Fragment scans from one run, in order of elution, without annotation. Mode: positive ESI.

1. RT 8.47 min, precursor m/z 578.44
strong (>30%): 419.3193 503.2865 504.3540 545.3790 547.3099 559.4379 560.3483 561.3044
medium (5-30%): 517.3157 535.3581

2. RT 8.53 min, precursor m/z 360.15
strong (>30%): 129.0369 228.0694 327.0884 341.1421 342.1614 343.2354
medium (5-30%): 268.2308 270.1847 313.1617 324.9675

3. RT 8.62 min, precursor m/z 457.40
strong (>30%): 398.2830
medium (5-30%): 157.9882 380.2823 439.2268
weak (<5%): 200.1046 229.1179 245.0667 283.2305 438.3757 440.1794

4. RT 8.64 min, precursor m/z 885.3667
strong (>30%): 767.1765 768.1553 807.1981
medium (5-30%): 649.2108 650.2756 689.1907 690.2278 808.1757
weak (<5%): 729.2279

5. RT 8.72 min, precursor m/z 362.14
strong (>30%): 128.9567 272.0467 343.1570 344.1254
medium (5-30%): 231.0797 249.0385 281.0154 315.1496 329.1201 345.1789

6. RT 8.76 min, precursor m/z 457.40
strong (>30%): 398.2630
medium (5-30%): 157.9479 380.2524 439.2659
weak (<5%): 200.0798 245.1800 283.2300 438.4511

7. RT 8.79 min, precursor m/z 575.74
strong (>30%): 375.1623 455.3398 502.4385 557.2545 558.2947
medium (5-30%): 436.3917 495.3052 501.3591 531.2398 543.3308

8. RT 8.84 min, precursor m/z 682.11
strong (>30%): 463.3308 637.3044 649.3876 663.3038
medium (5-30%): 507.3956 551.3368 593.2064 607.4205 621.4020 635.2866

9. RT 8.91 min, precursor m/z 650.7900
strong (>30%): 463.2523 591.2773 607.2953 618.3972 631.7034 632.3925 633.2659
medium (5-30%): 576.3763 606.3074 619.3923

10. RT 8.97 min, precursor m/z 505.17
strong (>30%): 431.3272 432.3692 461.2419 473.2746 486.4759 487.3002 488.2174
medium (5-30%): 283.0428 375.2481 445.1884

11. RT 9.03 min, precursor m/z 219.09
strong (>30%): 158.8832 172.9124 200.0895 201.0470
medium (5-30%): 160.9423 163.1353 174.9367 176.9063 191.1224 203.1479

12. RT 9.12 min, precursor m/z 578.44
strong (>30%): 419.2720 503.2136 504.3526 545.3264 547.2965 559.3428 560.2992
medium (5-30%): 463.3065 535.2862 561.3785

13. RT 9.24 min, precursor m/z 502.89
strong (>30%): 430.3599 464.3093 484.2560 485.1861
medium (5-30%): 281.0588 331.1939 456.1377 458.1747 459.2720 471.3418

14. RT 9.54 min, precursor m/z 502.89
strong (>30%): 430.3118 464.3398 484.2578 485.2747
medium (5-30%): 288.2096 331.0494 414.2086 458.2801 459.1876 474.0793

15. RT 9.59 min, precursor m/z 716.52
strong (>30%): 419.2470 463.2949 672.3525 680.2953 684.4271 697.5409 698.2841 699.5186
medium (5-30%): 629.3228 642.4267

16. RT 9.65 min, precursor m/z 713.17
strong (>30%): 669.2738
medium (5-30%): 571.3823 680.4042
weak (<5%): 549.3766 589.4739 641.3815 681.3640 694.3279 695.3083

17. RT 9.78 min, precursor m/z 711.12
strong (>30%): 667.3204 679.4122 692.3048
medium (5-30%): 454.0842 569.4137 636.3387 666.3324 674.4183 678.5858 693.2875

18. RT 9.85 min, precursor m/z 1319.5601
strong (>30%): 1188.0049 1238.1378 1273.8307 1275.6658 1282.8610 1288.6503 1300.3317 1301.2848 1302.4038 1303.6461

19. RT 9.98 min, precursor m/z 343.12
strong (>30%): 211.0047 229.0551 283.1082 297.1729 324.2663 325.1519 326.1325 326.9796
medium (5-30%): 266.9725 311.0689

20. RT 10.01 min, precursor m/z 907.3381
strong (>30%): 515.1580 516.1917 533.2944
medium (5-30%): 485.2132 579.1958 685.4363
weak (<5%): 517.2882 863.4388 889.3258 890.4475

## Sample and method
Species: Ralstonia solanacearum
Instrument: LTQ FT
Study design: Interactions between the fungus Aspergillus flavus and two Ralstonia solanacearum strains, grown alone or side-by-side on medium, were profiled by mass spectrometry. The design compares co-cultures with monocultures and medium controls under two extraction solvents.
Strain: K60-1
Treatment: monoculture (grown alone)
Extract: butanol
Dataset: Peanut Pathogen Interactions
Tags: Peanuts, Interactions
